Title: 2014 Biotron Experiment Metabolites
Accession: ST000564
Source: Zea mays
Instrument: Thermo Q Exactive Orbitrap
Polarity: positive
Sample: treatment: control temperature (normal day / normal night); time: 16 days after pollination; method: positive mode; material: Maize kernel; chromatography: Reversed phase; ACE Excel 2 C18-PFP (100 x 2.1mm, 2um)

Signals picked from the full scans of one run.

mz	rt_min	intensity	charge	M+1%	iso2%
103.075	12.56	9.1e4	-	-	-
382.316	12.56	5.3e4	-	-	-
90.056	12.58	1.8e5	-	-	-
90.507	12.58	1.3e5	-	-	-
353.268	12.58	1.2e5	-	-	-
244.264	12.59	3.2e5	1	15	-
191.144	12.59	1.4e5	-	-	-
318.129	12.59	1.4e5	2	27	-
338.643	12.59	6.2e4	-	-	-
579.292	12.60	3.0e5	1	27	-
619.285	12.60	2.5e5	1	27	-
597.304	12.60	2.4e5	1	30	-
351.215	12.60	7.3e4	-	-	-
111.056	12.60	4.8e4	-	-	-
329.232	12.61	9.9e4	-	-	-
288.255	12.63	3.4e5	1	16	-
310.236	12.63	1.7e5	-	-	-
333.203	12.64	7.5e4	-	-	-
398.242	12.65	2.7e5	1	20	-
421.318	12.65	8.7e4	-	-	-
304.284	12.66	1.7e5	1	18	-
808.581	12.66	1.4e5	1	52	-
376.260	12.66	1.2e5	1	25	-
362.328	12.66	1.1e5	-	-	-
347.170	12.66	8.0e4	-	-	-
369.152	12.66	5.0e4	-	-	-
211.170	12.66	4.8e4	-	-	-
181.117	12.67	1.1e5	-	-	-
83.081	12.67	9.2e4	-	-	-
193.123	12.69	1.9e5	1	12	-
476.279	12.69	1.8e5	-	-	-
181.619	12.70	5.3e4	-	-	-
217.180	12.71	3.6e5	1	15	-
189.608	12.71	2.4e5	2	27	-
371.328	12.71	1.2e5	-	-	-
522.283	12.71	9.7e4	-	-	-
169.094	12.71	8.5e4	-	-	-
209.154	12.71	8.4e4	-	-	-
467.319	12.71	8.4e4	-	-	-
453.188	12.71	5.2e4	-	-	-
89.507	12.72	4.6e5	-	-	-
179.107	12.74	3.0e5	1	11	-
256.227	12.74	6.4e4	-	-	-
334.235	12.75	6.7e5	1	20	-
312.253	12.75	2.0e5	1	23	-
315.214	12.75	8.4e4	-	-	-
370.308	12.75	6.4e4	-	-	-
268.227	12.75	5.3e4	-	-	-
310.259	12.76	1.1e5	-	-	-
298.275	12.76	9.5e4	-	-	-
799.531	12.76	6.3e4	1	60	-
308.221	12.76	6.2e4	-	-	-
214.253	12.77	1.1e5	-	-	-
278.210	12.77	6.3e4	-	-	-
102.029	12.78	1.2e5	-	-	-
320.257	12.78	9.3e4	-	-	-
434.231	12.78	8.8e4	-	-	-
217.105	12.78	7.4e4	-	-	-
316.224	12.78	7.1e4	-	-	-
223.170	12.80	1.3e5	-	-	-
311.126	12.81	1.6e5	-	-	-
102.062	12.81	9.9e4	-	-	-
230.249	12.82	2.2e5	1	18	-
554.272	12.82	7.4e4	-	-	-
337.275	12.82	5.2e4	-	-	-
355.286	12.83	1.6e5	-	-	-
701.369	12.83	7.9e4	-	-	-
359.172	12.83	7.5e4	-	-	-
278.640	12.83	5.6e4	-	-	-
198.185	12.84	1.9e5	-	-	-
540.307	12.84	6.3e4	-	-	-
263.237	12.84	6.1e4	-	-	-
344.316	12.84	5.2e4	-	-	-
236.222	12.86	6.7e5	1	15	-
518.325	12.86	4.0e5	1	32	-
446.255	12.86	3.8e5	-	-	-
244.228	12.86	2.8e5	1	15	-
83.081	12.86	2.3e5	-	-	-
502.281	12.86	2.0e5	1	34	-
260.121	12.86	1.8e5	2	40	-
90.056	12.86	1.8e5	-	-	-
120.045	12.86	1.1e5	-	-	-
227.583	12.86	6.8e4	-	-	-
239.608	12.86	6.7e4	-	-	-
279.123	12.86	5.8e4	-	-	-
249.593	12.86	5.2e4	-	-	-
145.122	12.86	5.0e4	-	-	-
531.273	12.87	5.8e5	1	45	-
165.076	12.87	5.6e5	1	8	-
256.602	12.87	4.3e5	2	28	-
397.202	12.87	4.1e5	1	20	-
867.368	12.87	3.6e5	1	60	29
84.058	12.87	3.6e5	1	5	-
255.582	12.87	3.5e5	2	36	-
295.117	12.87	3.1e5	1	23	-
276.096	12.87	3.0e5	2	35	-
208.099	12.87	1.9e5	-	-	-
499.163	12.87	1.7e5	1	40	-
277.096	12.87	1.7e5	2	30	-
505.182	12.87	1.6e5	1	39	-
